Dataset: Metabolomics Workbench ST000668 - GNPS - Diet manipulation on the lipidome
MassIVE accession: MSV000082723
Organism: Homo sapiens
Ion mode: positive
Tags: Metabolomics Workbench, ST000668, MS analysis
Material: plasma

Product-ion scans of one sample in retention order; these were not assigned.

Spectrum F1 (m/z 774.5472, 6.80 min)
- > 50 %: 184.0726 757.6185
- 10–50 %: 385.2718 185.0755 390.2748
- ≤ 10 %: 186.0768 633.5200 772.1077 758.5656

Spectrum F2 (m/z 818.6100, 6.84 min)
- > 50 %: 818.6042
- 10–50 %: 760.5829 184.0728 813.6079
- ≤ 10 %: 734.5652

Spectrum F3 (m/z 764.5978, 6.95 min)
- > 50 %: 764.5922
- 10–50 %: 726.5394 184.0719 579.5308
- ≤ 10 %: 337.2728 585.5207 186.0763 185.0752 390.2749 363.2872 536.1625 187.0792 705.4763

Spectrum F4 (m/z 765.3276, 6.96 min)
- > 50 %: 579.5312 184.0721 726.5389
- 10–50 %: 580.5339 186.0762 185.0747 763.5914 585.5196 705.4752
- ≤ 10 %: 761.5782 187.0810 706.4838 337.2721 760.5791 623.5320

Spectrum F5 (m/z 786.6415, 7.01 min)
- > 50 %: 184.0726
- 10–50 %: 784.0783
- ≤ 10 %: 184.9597 124.9995 185.0675

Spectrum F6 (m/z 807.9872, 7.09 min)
- > 50 %: 789.6077
- 10–50 %: 184.0724 787.6013 786.5967
- ≤ 10 %: 749.5027 625.5116 788.6031 185.0760 186.0770

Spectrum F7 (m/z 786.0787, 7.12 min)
- > 50 %: 184.0728
- 10–50 %: 784.0796
- ≤ 10 %: 748.5819 124.9997 184.9599 524.3692 603.5316 185.0659

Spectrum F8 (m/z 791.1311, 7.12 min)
- > 50 %: 786.5977 184.0729
- ≤ 10 %: 125.0000

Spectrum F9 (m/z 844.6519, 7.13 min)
- > 50 %: 836.6139 786.5989
- 10–50 %: 184.0728 844.6476

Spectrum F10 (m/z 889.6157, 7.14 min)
- > 50 %: 786.5974
- 10–50 %: 836.6111 844.6457 799.5092
- ≤ 10 %: 184.0723 219.1735 686.3776

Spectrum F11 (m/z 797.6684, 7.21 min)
- > 50 %: 184.0725 786.5961
- 10–50 %: 536.5286 787.5991
- ≤ 10 %: 749.5061 265.2711 185.0756 625.5120 554.5384 264.2676 795.0833

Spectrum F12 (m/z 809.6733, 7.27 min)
- > 50 %: 184.0726 776.5734
- 10–50 %: 750.5081 626.5161 385.2715
- ≤ 10 %: 392.2895 604.5361 635.5348 786.5970 807.0233 625.5137 759.6290 787.5998 749.5035 146.9807

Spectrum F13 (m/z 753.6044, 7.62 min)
- > 50 %: 663.4501
- 10–50 %: 607.3852 551.3242 495.2634 575.4990
- ≤ 10 %: 680.4732 753.6031 439.2003 610.5345 610.1792

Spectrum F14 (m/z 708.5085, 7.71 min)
- > 50 %: 663.4500
- 10–50 %: 607.3871 495.2625 551.3248 708.5082 439.2003
- ≤ 10 %: 383.1380

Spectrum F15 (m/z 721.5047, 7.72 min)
- > 50 %: 721.5040
- 10–50 %: 663.4499 708.5077 607.3873 551.3260 495.2622
- ≤ 10 %: 580.5346 59.0624 439.1988 369.3502 370.3545 184.0720

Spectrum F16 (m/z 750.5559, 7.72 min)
- > 50 %: 721.5021 750.5551
- 10–50 %: 663.4498
- ≤ 10 %: 708.5084 580.5352 607.3897 369.3514 551.3267 88.1125 495.2626

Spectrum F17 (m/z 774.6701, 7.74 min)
- > 50 %: 184.0729
- 10–50 %: 185.0755

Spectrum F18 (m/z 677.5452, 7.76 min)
- > 50 %: 601.5172
- 10–50 %: 636.5543 339.2882 337.2722 383.3302 677.5508
- ≤ 10 %: 619.5225 369.3505

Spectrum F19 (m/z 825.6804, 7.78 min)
- > 50 %: 825.6745 814.6310
- 10–50 %: 184.0729

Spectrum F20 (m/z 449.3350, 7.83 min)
- > 50 %: 149.0228
- 10–50 %: 167.0335 391.2839
- ≤ 10 %: 369.3515 59.0629 279.1577 209.0811 191.0689

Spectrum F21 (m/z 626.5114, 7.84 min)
- > 50 %: 369.3505 149.0230
- 10–50 %: 391.2839 626.5168 167.0339 191.0701
- ≤ 10 %: 209.0803 279.1548 161.1344 147.1176 135.1169 149.1330

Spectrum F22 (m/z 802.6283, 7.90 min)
- > 50 %: 802.6373 784.5781 766.6502
- 10–50 %: 184.0727 604.6001 784.6589 264.2681
- ≤ 10 %: 586.5896 622.6102 185.0759 776.6054 743.5543 725.5035

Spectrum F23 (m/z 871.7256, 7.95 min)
- > 50 %: 813.6805
- 10–50 %: 184.0722 871.7319

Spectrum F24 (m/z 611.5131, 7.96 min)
- > 50 %: 369.3491
- 10–50 %: 551.4997 313.2708 570.4827 586.5195
- ≤ 10 %: 59.0624 576.4393 611.5156 161.1315 147.1133 257.2269 259.2376

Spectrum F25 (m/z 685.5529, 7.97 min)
- > 50 %: 369.3488
- 10–50 %: 551.4984 313.2719 570.4855
- ≤ 10 %: 586.5237 611.5074 685.5529 553.4594 371.3542 576.4231 273.2570 611.5258 586.4841

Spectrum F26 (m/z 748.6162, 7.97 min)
- > 50 %: 369.3495 748.6147
- 10–50 %: 722.5987 184.0721 669.5519 607.5568
- ≤ 10 %: 551.5002 687.5662 301.2137 313.2746

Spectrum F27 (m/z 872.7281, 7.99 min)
- > 50 %: 835.6616
- 10–50 %: 776.5875 814.6832 652.5953
- ≤ 10 %: 824.6464 184.0727

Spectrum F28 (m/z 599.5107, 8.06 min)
- > 50 %: 369.3499
- 10–50 %: 576.5667 577.5132 599.5090 236.2363 59.0626 594.5760 577.4575
- ≤ 10 %: 594.4922 264.2672 254.2452 161.1311

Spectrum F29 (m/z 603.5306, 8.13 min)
- > 50 %: 149.0231
- 10–50 %: 167.0330 603.5284 391.2811
- ≤ 10 %: 279.1570 191.0684 209.0786

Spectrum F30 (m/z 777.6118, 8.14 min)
- > 50 %: 603.5293
- 10–50 %: 777.6121 684.1983 339.2865 638.5651
- ≤ 10 %: 429.0876 359.0261 59.0632 679.5670 369.3516

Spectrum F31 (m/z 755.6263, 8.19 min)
- > 50 %: 696.5880 755.6218
- 10–50 %: 369.3496
- ≤ 10 %: 661.5493 59.0623 581.5388 679.5609 370.3530 367.3355 697.5923

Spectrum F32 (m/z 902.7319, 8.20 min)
- > 50 %: 902.7365
- 10–50 %: 755.6232 867.7031 696.5879
- ≤ 10 %: 613.4783 743.5787 573.4851 587.4657 849.6943 885.7131 369.3501 611.4654 184.0729 575.5035 589.4796 815.6862 697.5931 277.2160 629.4749 661.5522 577.5156 489.3583 767.6149 549.4854

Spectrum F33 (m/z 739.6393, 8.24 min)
- > 50 %: 369.3499
- 10–50 %: 714.5968 370.3534
- ≤ 10 %: 628.5972 548.5033 475.4123 419.3481 679.5589 381.3070 466.3581

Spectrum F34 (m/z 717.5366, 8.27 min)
- > 50 %: 717.5382 369.3489
- 10–50 %: 579.5316 694.5671 589.4570 413.2642
- ≤ 10 %: 584.5054 625.5253 184.0727 309.2036 576.5269 625.4525 677.5532 349.1973 370.3553

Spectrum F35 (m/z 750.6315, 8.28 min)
- > 50 %: 717.5411
- 10–50 %: 369.3505 579.5328 750.6263 694.5670
- ≤ 10 %: 589.4534 584.5015 413.2654 184.0712 349.1984 625.5302

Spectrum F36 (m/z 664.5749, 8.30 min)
- > 50 %: 149.0227
- 10–50 %: 391.2814 167.0330
- ≤ 10 %: 279.1584 629.5439 664.5770 209.0784 191.0695 647.5349

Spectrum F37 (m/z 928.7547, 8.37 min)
- > 50 %: 928.7488 803.6859
- 10–50 %: 893.7163
- ≤ 10 %: 184.0724 613.4783 875.7062 599.4989 769.5916 611.4612 911.7231 575.5010 615.4932

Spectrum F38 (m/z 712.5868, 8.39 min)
- > 50 %: 369.3502 701.5430
- 10–50 %: 696.5875 712.5828
- ≤ 10 %: 333.2011 677.5422 661.5522 370.3542 309.2023 293.2125

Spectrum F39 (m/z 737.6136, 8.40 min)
- > 50 %: 369.3498 720.5590
- 10–50 %: 737.6094 701.5439 712.5847 696.5875 370.3524
- ≤ 10 %: 59.0622 661.5551 579.5259 352.2143 685.5553 581.5391 351.2119 367.3413 702.5530 333.2015 184.0739 677.5482 317.2085

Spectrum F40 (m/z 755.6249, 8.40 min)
- > 50 %: 720.5568 755.6243 369.3514 742.6292 737.6116
- 10–50 %: 742.5494 701.5451 696.5889 370.3551 59.0630 712.5914 579.5285
- ≤ 10 %: 184.0738 737.5168 720.6782 677.5497 373.1986 701.5926 737.5494 368.1519 317.2081 695.5763 469.3802 352.2155
